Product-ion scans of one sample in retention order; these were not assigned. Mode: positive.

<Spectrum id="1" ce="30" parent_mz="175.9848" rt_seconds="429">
<masses>88.0222 130.0326 114.9571 117.9800 115.9644 116.9717 132.9671 161.9690 143.9588 74.9385 84.9605 113.9641 133.9751 98.9601 131.0365 134.0971 72.9379</masses>
<heights>100 89 44 35 28 21 18 11 7 6 6 6 6 5 5 4 4</heights>
</Spectrum>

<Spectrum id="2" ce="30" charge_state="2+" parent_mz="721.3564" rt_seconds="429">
<masses>562.7771 554.2600 518.2789 554.7690 136.0760 563.2807 619.3188 568.2584 568.7598 177.0865 761.3840 610.7979 403.2451 525.7569 555.2651 256.1783 347.1353 535.2947</masses>
<heights>100 72 49 39 37 33 30 29 26 26 25 22 21 20 19 16 14 14</heights>
</Spectrum>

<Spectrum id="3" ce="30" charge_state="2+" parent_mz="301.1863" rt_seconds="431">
<masses>86.0971 359.2393 197.1281 246.1574 129.0663 272.8566 288.2008 157.1342 254.8461 84.0452 360.2431 71.0863 185.1281 211.1205 189.1245 215.1385 85.1018 57.0709</masses>
<heights>100 92 83 45 31 27 24 20 20 19 17 17 16 15 12 11 11 11</heights>
</Spectrum>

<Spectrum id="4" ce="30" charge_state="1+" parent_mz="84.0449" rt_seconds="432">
<masses>84.0448 56.0503 55.0552 71.9525 53.0032</masses>
<heights>100 21 9 2 1</heights>
</Spectrum>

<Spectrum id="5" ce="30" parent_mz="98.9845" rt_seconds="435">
<masses>98.9846 71.0499 70.0663 81.0707 55.0552 69.0343 82.0297 83.0137</masses>
<heights>100 2 1 1 1 1 1 1</heights>
</Spectrum>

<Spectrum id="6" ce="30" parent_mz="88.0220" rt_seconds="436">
<masses>70.0662 72.9988 56.0506 69.0708</masses>
<heights>100 9 4 4</heights>
</Spectrum>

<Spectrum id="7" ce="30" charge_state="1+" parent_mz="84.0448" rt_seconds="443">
<masses>84.0448 56.0503 55.0552 71.9525</masses>
<heights>100 20 5 2</heights>
</Spectrum>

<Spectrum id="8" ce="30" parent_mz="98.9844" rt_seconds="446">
<masses>98.9846 71.0499 55.0552 83.0862 70.0657 58.0295 81.0341</masses>
<heights>100 2 1 1 1 1 1</heights>
</Spectrum>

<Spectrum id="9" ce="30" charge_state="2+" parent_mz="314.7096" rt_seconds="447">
<masses>86.0971 71.0864 57.0710 515.3287 85.1019 402.2489 117.0738 75.0266 61.0113 93.0377 77.0058 95.0159 91.0580 69.0707 289.1591 199.1802 105.0736 79.0216</masses>
<heights>100 50 42 35 35 31 27 19 16 14 12 10 9 9 9 8 7 7</heights>
</Spectrum>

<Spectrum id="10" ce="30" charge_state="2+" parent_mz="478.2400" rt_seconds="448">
<masses>120.0811 219.1500 72.0817 70.7933 319.1982 129.1025 101.0719 104.0535 581.2744 692.3063 218.1507 147.1128 450.2368 121.0847 260.1041 691.3226 709.3201 220.1507</masses>
<heights>100 51 32 12 12 12 11 11 10 10 9 9 9 9 8 7 7 6</heights>
</Spectrum>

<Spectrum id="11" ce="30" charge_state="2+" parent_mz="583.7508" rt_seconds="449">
<masses>86.0969 136.0761 279.1004 296.1248 165.0546 466.0451 262.0727 166.0852 97.7282 1086.1393 594.3439 666.4642 99.6228 130.4189 111.8377 141.0660 107.4579 126.9402</masses>
<heights>100 80 27 26 26 25 25 23 23 23 22 22 20 19 19 19 19 18</heights>
</Spectrum>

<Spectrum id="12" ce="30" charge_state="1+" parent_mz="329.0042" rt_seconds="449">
<masses>98.9846 75.0272 174.9939 93.0376 283.1823 71.0863 91.0577 61.0112 77.0423</masses>
<heights>100 16 12 8 7 5 5 4 4</heights>
</Spectrum>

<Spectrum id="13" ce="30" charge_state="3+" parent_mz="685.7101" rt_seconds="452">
<masses>912.4879 911.9980 912.9902 797.4683 797.9598 570.8496 913.4896 199.1809 676.3974 628.3627 494.9694 455.1883 571.8340 854.9752 733.4440 438.1623 677.3996 571.3415</masses>
<heights>100 93 44 31 23 22 20 17 14 14 14 13 13 12 11 11 11 11</heights>
</Spectrum>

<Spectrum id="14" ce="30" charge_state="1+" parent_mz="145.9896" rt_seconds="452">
<masses>102.0817 118.9683 68.2468 63.2109 52.3265 105.4938 53.6279</masses>
<heights>100 42 37 34 34 32 30</heights>
</Spectrum>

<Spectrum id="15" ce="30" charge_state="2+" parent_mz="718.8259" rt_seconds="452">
<masses>944.4567 245.0764 1158.5375 686.3726 945.4432 217.0822 261.0890 815.4117 150.0584 102.0553 1015.5422 916.4670 1159.5409 1043.5166 215.1026 816.4028 1044.5291 687.3743</masses>
<heights>100 54 44 42 40 40 38 35 34 33 31 27 24 22 17 15 13 12</heights>
</Spectrum>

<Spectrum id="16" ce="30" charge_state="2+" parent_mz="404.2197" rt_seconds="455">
<masses>336.2054 318.1952 237.1344 70.0657 86.0970 84.0447 132.1019 110.0720 209.1404 101.0719 71.0863 117.0726 197.1281 57.0709 243.1342 213.0882 323.1340 217.1336</masses>
<heights>100 72 65 64 63 55 35 34 31 28 23 19 18 18 17 12 11 11</heights>
</Spectrum>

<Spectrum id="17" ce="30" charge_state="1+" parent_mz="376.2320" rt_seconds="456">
<masses>169.0850 71.0278 88.9681 133.1070 163.0478</masses>
<heights>100 85 42 40 35</heights>
</Spectrum>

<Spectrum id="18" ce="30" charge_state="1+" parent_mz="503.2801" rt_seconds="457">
<masses>160.0601 89.0605 161.0638</masses>
<heights>100 6 4</heights>
</Spectrum>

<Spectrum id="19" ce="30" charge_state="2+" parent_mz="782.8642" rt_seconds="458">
<masses>1170.5380 585.2947 813.4205 985.4564 1241.6079 136.0762 814.4141 279.0957 1171.5338 296.1244 698.3924 262.0728 1242.5978 986.4630 1142.5227 1042.4823 182.0803 186.0879</masses>
<heights>100 94 88 72 67 59 45 44 42 39 39 38 37 34 34 33 29 28</heights>
</Spectrum>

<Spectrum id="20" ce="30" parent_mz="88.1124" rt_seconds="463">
<masses>70.0657 72.9989 72.0452 56.0503</masses>
<heights>100 8 5 4</heights>
</Spectrum>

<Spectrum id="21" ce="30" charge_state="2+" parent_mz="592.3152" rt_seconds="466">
<masses>607.3375 86.0971 353.7048 706.3962 339.7043 104.0534 136.0625 470.2722 837.4429 1053.4874 678.4041 419.2264 304.1678 460.7374 527.2579 229.1183 173.0920 354.2038</masses>
<heights>100 80 63 62 47 41 32 31 30 29 29 28 27 25 25 24 23 23</heights>
</Spectrum>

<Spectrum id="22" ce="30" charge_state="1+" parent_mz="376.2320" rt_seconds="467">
<masses>71.0267 169.0871 323.0184 58.0660 88.0763 216.1869 262.7298 239.0126 109.0647 90.8840</masses>
<heights>100 95 60 42 42 38 38 37 36 32</heights>
</Spectrum>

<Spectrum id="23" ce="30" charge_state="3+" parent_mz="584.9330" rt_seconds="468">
<masses>233.0934 166.0872 188.0731 246.0730 376.1176 263.1018 1114.4874 261.0896 221.0924 1002.4597 567.8604 558.7562 201.1227 344.5368 124.7933 424.8592 251.7526 131.8344</masses>
<heights>100 96 75 65 58 54 49 43 42 40 39 39 38 34 34 33 32 31</heights>
</Spectrum>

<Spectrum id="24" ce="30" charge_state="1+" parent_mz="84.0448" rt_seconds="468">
<masses>84.0448 56.0503 55.0552 71.9525 56.9656</masses>
<heights>100 21 10 2 2</heights>
</Spectrum>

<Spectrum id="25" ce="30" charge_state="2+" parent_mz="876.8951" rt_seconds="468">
<masses>261.0896 1118.4856 1117.4929 376.1176 714.8347 233.0934 891.4047 280.1292 1374.5786 1097.4989 188.0731 263.1018 244.0898 723.3388 687.8018 688.2982 201.1227 1346.6388</masses>
<heights>100 83 81 81 70 62 53 51 50 49 47 45 43 42 40 40 38 36</heights>
</Spectrum>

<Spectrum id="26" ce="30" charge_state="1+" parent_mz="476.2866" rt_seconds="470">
<masses>115.0566 159.0816 203.1092 114.0600 133.0662 89.0605 158.0853</masses>
<heights>100 54 19 15 8 8 6</heights>
</Spectrum>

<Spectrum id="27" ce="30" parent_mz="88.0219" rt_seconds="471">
<masses>70.0657 72.9988 69.0708 56.0503</masses>
<heights>100 9 8 5</heights>
</Spectrum>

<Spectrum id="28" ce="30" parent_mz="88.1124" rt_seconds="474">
<masses>70.0657 72.9989 72.0453 56.0503</masses>
<heights>100 8 4 4</heights>
</Spectrum>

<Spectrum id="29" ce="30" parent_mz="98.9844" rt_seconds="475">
<masses>98.9846 71.0499 83.0862 55.0552 70.0663 81.0707</masses>
<heights>100 1 1 1 1 1</heights>
</Spectrum>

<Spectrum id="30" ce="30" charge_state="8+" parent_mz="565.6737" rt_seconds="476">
<masses>679.8643 680.3690 1854.8478 3818.6211 1801.7661 2574.0229 1900.3712 331.6849 530.1865 392.1878 522.3093</masses>
<heights>100 97 78 76 74 68 63 56 56 53 52</heights>
</Spectrum>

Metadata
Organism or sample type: Homo sapiens
Mass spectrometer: Agilent 6545 QTOF
Preparation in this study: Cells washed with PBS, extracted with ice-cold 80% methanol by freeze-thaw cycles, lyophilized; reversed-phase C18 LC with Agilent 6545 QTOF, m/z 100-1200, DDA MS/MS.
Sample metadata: strain: MDA-MB-231; extract: 80% methanol; genotype: KDM2B knockdown (shKDM2B); material: breast cancer cells; chromatography: Reversed phase; Agilent InfityLab Poroshell 120 SB-C18 (100 x 2.1mm, 2.7um)
Study: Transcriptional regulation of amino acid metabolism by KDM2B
